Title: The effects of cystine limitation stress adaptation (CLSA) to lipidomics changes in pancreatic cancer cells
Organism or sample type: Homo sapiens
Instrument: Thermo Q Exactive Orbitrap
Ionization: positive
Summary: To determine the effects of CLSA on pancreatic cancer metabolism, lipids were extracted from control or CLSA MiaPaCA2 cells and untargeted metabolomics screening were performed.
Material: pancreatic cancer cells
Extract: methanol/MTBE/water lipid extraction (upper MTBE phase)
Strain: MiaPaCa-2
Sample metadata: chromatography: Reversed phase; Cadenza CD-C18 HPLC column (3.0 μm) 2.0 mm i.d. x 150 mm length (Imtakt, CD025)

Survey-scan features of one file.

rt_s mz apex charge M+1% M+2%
1219 740.5586 4.8e6 - - -
1219 766.5738 4.0e6 1 29 -
1219 778.5750 3.6e6 - - -
1219 756.5522 2.8e6 1 76 -
1219 666.5069 1.8e6 - - -
1221 772.5827 2.9e6 - - -
1221 824.6144 1.8e6 - - -
1221 808.5839 1.4e6 - - -
1225 738.5438 5.0e6 1 57 -
1225 846.6773 1.2e6 - - -
1225 603.5288 5.0e5 - - -
1228 906.6069 5.8e6 - - -
1228 790.6134 1.4e6 - - -
1228 235.1694 4.4e5 - - -
1230 757.6218 3.8e6 - - -
1232 869.6747 1.6e6 1 38 -
1232 862.6323 1.6e6 - - -
1232 348.2018 4.8e5 - - -
1234 848.6521 2.9e6 1 64 -
1236 688.5281 2.2e6 - - -
1236 279.1592 1.5e6 - - -
1239 819.6591 3.3e6 1 56 -
1239 686.5728 1.9e6 - - -
1239 850.6318 1.9e6 - - -
1239 740.5210 1.8e6 1 53 -
1239 908.6216 1.7e6 - - -
1239 577.5202 1.4e6 - - -
1239 805.6432 1.0e6 - - -
1239 288.1806 4.9e5 - - -
1241 732.5881 5.5e6 1 43 11
1241 836.6164 3.5e6 - - -
1241 318.1912 1.5e6 - - -
1241 420.2594 8.2e5 - - -
1241 436.2547 7.2e5 - - -
1244 766.5744 4.6e6 1 58 -
1244 144.1748 4.0e6 - - -
1244 169.0860 1.2e6 - - -
1244 446.3115 8.4e5 - - -
1244 402.2854 6.9e5 - - -
1244 320.2069 6.9e5 - - -
1244 183.1857 6.5e5 - - -
1247 816.5753 4.9e6 1 45 -
1247 782.5694 1.6e6 - - -
1247 153.1387 1.5e6 - - -
1247 783.5732 1.3e6 - - -
1247 452.2497 8.9e5 - - -
1247 277.1800 8.8e5 - - -
1247 149.0234 8.6e5 - - -
1247 379.2157 4.7e5 - - -
1247 390.2853 4.3e5 - - -
1250 694.6344 2.9e6 1 48 -
1250 418.2802 9.9e5 - - -
1250 266.1600 4.3e5 - - -
1250 364.2331 3.6e5 - - -
1250 194.1542 3.6e5 - - -
1252 690.5430 3.6e6 1 47 -
1252 865.5808 2.7e6 - - -
1252 726.5433 2.3e6 - - -
1252 666.6035 1.1e6 - - -
1252 589.4798 9.6e5 - - -
1252 448.2908 8.8e5 - - -
1252 376.2333 5.3e5 - - -
1252 302.1963 4.8e5 - - -
1252 166.1227 4.6e5 - - -
1255 824.6125 2.3e6 - - -
1255 626.5722 2.2e6 - - -
1255 605.5499 1.5e6 - - -
1255 392.2279 1.3e6 - - -
1255 888.6475 1.3e6 - - -
1255 549.4869 1.1e6 - - -
1258 810.6359 2.3e6 1 57 -
1258 890.6631 2.1e6 1 87 -
1258 313.2733 2.0e6 - - -
1258 274.1651 4.4e5 - - -
1258 246.1702 4.2e5 - - -
1260 856.5910 5.1e6 1 53 -
1260 908.6222 4.8e6 1 55 -
1260 642.6033 2.2e6 - - -
1260 706.5375 5.1e5 - - -
1262 784.6210 3.6e6 1 53 -
1262 234.1337 1.2e6 - - -
1264 812.5415 4.2e5 - - -
1267 733.6219 4.8e6 1 62 -
1267 822.6009 2.2e6 1 69 -
1267 793.5689 2.1e6 - - -
1269 746.6760 4.4e6 - - -
1269 379.2157 6.3e5 - - -
1272 764.5434 5.8e6 1 33 -
1272 768.5880 4.7e6 1 55 -
1272 186.6499 2.6e6 - - -
1272 847.7270 2.5e6 - - -
1272 816.5755 2.4e6 - - -
1272 747.2588 1.9e6 - - -
1272 186.9010 6.9e5 - - -
1273 771.6091 2.6e6 - - -
1273 833.7105 1.2e6 - - -
1277 719.9705 1.8e6 - - -
1277 180.3970 6.8e5 - - -
1279 180.1460 2.6e6 - - -
1279 184.0732 1.8e6 - - -
1279 821.7101 1.6e6 - - -
1279 782.5684 1.4e6 - - -
1282 742.5720 5.3e6 1 40 -
1282 720.6568 5.0e6 1 48 -
1282 812.6154 4.8e6 1 57 -
1282 720.6424 3.5e6 - - -
1282 827.6353 1.2e6 - - -
1285 810.6365 3.7e6 - - -
1285 745.6222 3.5e6 - - -
1285 662.5723 2.3e6 - - -
1285 724.5250 1.8e6 - - -
1285 759.6089 1.6e6 - - -
1285 852.6476 1.0e6 - - -
1285 778.6439 8.8e5 - - -
1288 144.1748 5.2e6 - - -
1288 768.5900 4.6e6 - - -
1288 890.6635 1.7e6 - - -
1288 418.2803 1.6e6 - - -
1288 192.1384 1.3e6 - - -
1288 336.2018 1.3e6 - - -
1288 404.2646 1.1e6 - - -
1288 402.2853 1.1e6 - - -
1288 420.2595 1.1e6 - - -
1288 434.2750 1.0e6 - - -
1288 784.5850 1.0e6 - - -
1288 360.2383 9.8e5 - - -
1288 446.3117 8.3e5 - - -
1288 448.2912 7.3e5 - - -
1288 390.2488 6.5e5 - - -
1290 636.5565 3.3e6 1 41 -
1290 706.5381 1.8e6 1 40 -
1290 848.6533 1.6e6 - - -
1290 406.2802 1.2e6 - - -
1290 364.2331 8.9e5 - - -
1290 436.2545 8.5e5 - - -
1290 346.2225 8.1e5 - - -
1290 292.1758 5.9e5 - - -
1294 572.5253 9.4e5 - - -
1294 915.7527 9.2e5 - - -
1294 776.5567 8.8e5 - - -
1294 934.6381 7.2e5 - - -
1294 332.2434 6.8e5 - - -
1294 155.1067 3.8e5 - - -
1297 822.6371 4.1e6 1 47 -
1297 836.6138 1.6e6 - - -
1297 766.5749 1.5e6 1 56 -
1297 203.6565 9.1e5 - - -
1297 836.6524 8.5e5 - - -
1297 794.6043 8.3e5 - - -
1297 831.5937 6.3e5 - - -
1299 376.2696 8.3e5 - - -
1302 624.5565 4.2e6 1 48 -
1302 826.6293 1.9e6 - - -
1302 805.6789 1.9e6 1 68 -
1302 726.5413 1.8e6 - - -
1302 786.6354 1.4e6 - - -
1302 392.2879 1.2e6 - - -
1302 762.6289 1.0e6 1 41 -
1302 1132.7711 9.4e5 - - -
1302 791.6629 8.8e5 - - -
1302 1150.8011 7.6e5 - - -
1302 166.1228 3.9e5 - - -
1305 758.6059 5.2e6 1 45 -
1305 667.6715 3.7e6 - - -
1305 838.6326 2.9e6 - - -
1307 889.7383 2.4e6 1 87 -
1307 846.6702 1.1e6 - - -
1310 822.6003 3.8e6 1 50 -
1310 799.6061 2.0e6 2 113 -
1310 618.5460 1.8e6 - - -
1310 944.7036 1.5e6 - - -
1310 716.5582 1.1e6 - - -
1313 810.5990 5.1e6 1 51 -
1313 768.5901 2.6e6 - - -
1313 846.6362 2.6e6 - - -
1313 197.1526 2.3e6 - - -
1313 804.5751 2.3e6 - - -
1313 769.5932 2.2e6 - - -
1313 789.3162 1.5e6 - - -
1313 875.7203 1.3e6 1 83 -
1313 787.8961 1.3e6 - - -
1313 197.4035 9.8e5 - - -
1313 815.6744 5.7e5 - - -
1315 572.5249 3.7e6 1 34 -
1315 662.5720 3.3e6 1 56 -
1315 822.6371 2.7e6 1 66 -
1315 874.6677 1.3e6 - - -
1315 277.1801 9.6e5 - - -
1318 732.5898 4.2e6 1 35 -
1318 970.7192 3.8e6 1 56 25
1318 786.5983 1.8e6 - - -
1318 810.6338 9.0e5 - - -
1320 784.5837 4.8e6 1 41 -
1320 863.7220 2.3e6 1 58 -
1320 190.6487 1.3e6 - - -
1320 848.6154 8.4e5 1 63 -
1320 624.5561 6.0e5 - - -
1323 754.5751 5.0e6 1 46 -
1323 158.1904 4.2e6 - - -
1323 672.5924 1.8e6 - - -
